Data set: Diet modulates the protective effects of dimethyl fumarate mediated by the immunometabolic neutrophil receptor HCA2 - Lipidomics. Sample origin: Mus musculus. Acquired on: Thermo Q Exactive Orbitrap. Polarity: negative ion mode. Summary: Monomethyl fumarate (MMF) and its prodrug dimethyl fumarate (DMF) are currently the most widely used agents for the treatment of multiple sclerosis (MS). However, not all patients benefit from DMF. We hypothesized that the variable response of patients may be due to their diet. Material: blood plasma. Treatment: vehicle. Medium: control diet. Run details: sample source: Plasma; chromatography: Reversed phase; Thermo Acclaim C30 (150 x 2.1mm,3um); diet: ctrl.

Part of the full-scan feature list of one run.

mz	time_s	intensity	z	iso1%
1416.5971	936	4.9e4	1	52
1551.5697	936	4.2e4	-	-
1673.5253	936	4.0e4	-	-
1187.7534	937	5.4e4	1	78
944.6761	937	4.5e4	-	-
663.3501	937	4.3e4	-	-
673.3785	937	4.3e4	2	69
1564.9103	939	1.3e5	1	90
792.5937	939	9.3e4	1	63
1383.8750	939	7.9e4	1	86
957.7428	939	5.5e4	-	-
594.5858	939	4.8e4	-	-
1451.8632	939	4.2e4	-	-
782.8346	939	4.2e4	-	-
832.6234	940	1.1e5	1	56
1632.8986	940	6.7e4	1	106
804.5772	940	6.7e4	-	-
1415.5962	940	6.0e4	-	-
842.6314	940	5.7e4	-	-
640.5918	940	5.6e4	1	58
1212.6372	940	5.4e4	-	-
1700.8823	940	4.2e4	-	-
928.8390	940	4.1e4	-	-
700.6052	942	3.5e5	-	-
864.6159	942	1.4e5	1	53
1143.6463	942	1.1e5	1	59
718.5777	942	6.4e4	1	43
754.6606	942	4.3e4	-	-
939.6841	944	2.7e5	1	59
727.6244	944	1.8e5	1	52
1007.6720	944	1.6e5	1	63
752.5637	944	1.6e5	1	48
637.5921	944	1.6e5	-	-
811.6719	944	1.3e5	-	-
654.5831	944	8.4e4	1	40
591.5864	944	7.7e4	1	56
726.5480	944	7.7e4	1	38
773.6564	944	6.6e4	1	55
1039.7262	944	6.5e4	-	-
627.5627	944	4.3e4	-	-
782.6110	946	6.0e5	1	49
833.6789	946	4.8e5	1	49
886.6583	946	4.8e5	1	55
854.6775	946	4.4e5	1	56
808.6711	946	1.7e5	1	58
850.5989	946	1.2e5	1	56
1075.6589	946	1.2e5	1	64
901.6665	946	1.0e5	1	46
1036.7573	946	1.0e5	1	65
970.7323	946	9.4e4	1	64
1211.6346	946	8.8e4	-	-
954.6465	946	8.7e4	1	58
918.5887	946	8.1e4	1	43
969.6535	946	6.6e4	1	48
986.5764	946	6.1e4	1	42
922.6619	946	5.6e4	-	-
1022.6343	946	5.1e4	1	61
1037.6411	946	4.5e4	-	-
1054.5631	946	4.3e4	-	-
678.6083	949	3.0e5	1	46
812.6670	949	2.8e5	1	48
632.6018	949	2.0e5	1	40
892.6472	949	1.1e5	1	47
809.6297	949	1.0e5	1	33
695.5982	949	9.9e4	1	49
744.5950	949	9.4e4	1	50
668.5790	949	8.6e4	-	-
790.6006	949	7.4e4	1	55
692.6228	949	6.7e4	1	37
1104.7433	949	4.3e4	1	62
646.6175	949	4.1e4	-	-
856.6274	950	1.9e5	1	55
924.6148	950	4.1e4	-	-
816.6161	952	3.4e5	1	54
884.6039	952	7.3e4	1	50
952.5912	952	4.2e4	-	-
674.5884	954	5.6e5	1	42
806.6105	954	5.5e5	1	58
701.6080	954	4.1e5	1	41
874.5992	954	1.2e5	1	51
848.6438	954	9.2e4	-	-
942.5857	954	6.6e4	1	53
918.6646	954	6.2e4	-	-
1010.5751	954	5.1e4	-	-
802.5149	954	5.0e4	-	-
946.6929	956	1.9e5	1	53
752.6045	956	8.6e4	-	-
800.5176	956	7.4e4	-	-
1014.6787	956	5.7e4	-	-
669.5808	956	5.2e4	-	-
877.7038	957	4.7e5	1	54
1389.5773	957	3.0e5	1	65
958.6848	957	2.6e5	1	68
652.5900	957	2.1e5	1	35
794.6080	957	2.1e5	1	50
842.6755	957	1.8e5	-	-
880.6679	957	1.7e5	1	52
1199.6312	957	1.6e5	1	66
606.5840	957	1.2e5	1	46
728.6451	957	1.2e5	1	49
945.6900	957	1.2e5	-	-
830.6735	957	1.2e5	-	-
1026.6742	957	9.7e4	1	51
932.7947	957	8.8e4	1	67
1270.5887	957	7.8e4	1	77
840.6151	957	6.5e4	-	-
1221.8227	957	6.3e4	-	-
1338.5786	957	6.0e4	1	82
1406.5669	957	5.9e4	1	65
1247.5822	957	4.9e4	-	-
817.6790	957	4.8e4	-	-
907.6864	957	4.6e4	-	-
798.6009	957	4.4e4	-	-
1013.6794	957	4.2e4	-	-
1253.6019	961	5.9e5	1	65
1321.5899	961	4.0e5	1	66
835.6497	961	2.7e5	1	55
1457.5652	961	2.4e5	1	57
1039.6129	961	2.4e5	1	51
903.6373	961	2.1e5	1	52
896.6775	961	2.0e5	1	49
971.6244	961	2.0e5	1	47
1646.3539	961	1.9e5	1	98
868.6904	961	1.8e5	1	60
1525.5532	961	1.8e5	1	55
1850.3129	961	1.8e5	1	92
1782.3279	961	1.7e5	1	107
1131.6433	961	1.7e5	1	60
1267.6186	961	1.7e5	1	51
995.6674	961	1.7e5	1	59
1107.6001	961	1.6e5	1	57
1714.3403	961	1.6e5	1	116
1063.6555	961	1.6e5	1	62
1175.5866	961	1.6e5	1	70
862.6680	961	1.6e5	1	47
1066.6275	961	1.4e5	1	40
1335.6065	961	1.3e5	1	77
1403.5941	961	1.2e5	1	78
1243.5745	961	1.2e5	1	67
1134.6158	961	1.2e5	1	57
1918.3013	961	1.2e5	1	110
1379.5476	961	1.2e5	1	48
2054.2740	961	9.9e4	1	100
930.6558	961	9.8e4	1	62
998.6438	961	9.7e4	1	46
796.6242	961	9.6e4	-	-
1311.5611	961	9.6e4	1	70
1202.6038	961	9.6e4	1	65
1471.5827	961	9.6e4	1	79
1986.2891	961	8.9e4	1	137
1447.5367	961	8.4e4	1	44
889.7062	961	7.9e4	-	-
2122.2623	961	7.8e4	1	106
1005.6230	961	7.4e4	1	54
1111.6078	961	7.1e4	-	-
1539.5715	961	6.5e4	1	80
1179.5982	961	6.4e4	1	56
784.6694	961	6.3e4	-	-
822.6857	961	6.3e4	-	-
1331.5464	961	6.1e4	1	62
1661.5296	961	6.1e4	1	83
1093.6649	961	5.8e4	1	90
2190.2463	961	5.3e4	1	147
975.6368	961	5.2e4	-	-
786.6009	961	4.7e4	-	-
2258.2314	961	4.6e4	1	104
696.6165	961	4.4e4	-	-
853.6419	961	4.4e4	-	-
1297.6268	961	4.4e4	-	-
1014.5952	961	4.3e4	-	-
990.6096	961	4.3e4	-	-
1161.6539	961	4.2e4	1	109
866.6305	963	2.7e5	1	56
991.6093	963	1.6e5	1	55
1059.5959	963	1.2e5	1	56
928.6837	963	1.2e5	1	30
728.5613	963	1.0e5	1	44
1127.5854	963	1.0e5	1	66
1593.5407	963	9.1e4	1	79
1195.5704	963	8.7e4	1	52
898.5978	963	8.5e4	1	48
845.7461	963	7.1e4	-	-
1515.5232	963	6.9e4	1	58
1263.5579	963	6.7e4	1	60
1607.5581	963	5.1e4	1	84
1315.5702	963	4.5e4	-	-
1399.5342	963	4.1e4	-	-
1393.5653	963	4.1e4	-	-
964.6662	963	4.1e4	-	-
1583.5070	963	4.1e4	1	136
694.6369	965	8.0e4	-	-
948.7048	965	5.6e4	1	52
1025.6780	965	4.5e4	-	-
858.6404	966	1.1e5	-	-
541.4646	966	4.3e4	-	-
1053.7651	969	9.7e4	1	80
668.6229	969	8.8e4	1	50
1284.5382	970	4.6e4	1	103
714.6275	970	4.3e4	-	-
876.6141	972	4.0e5	1	58
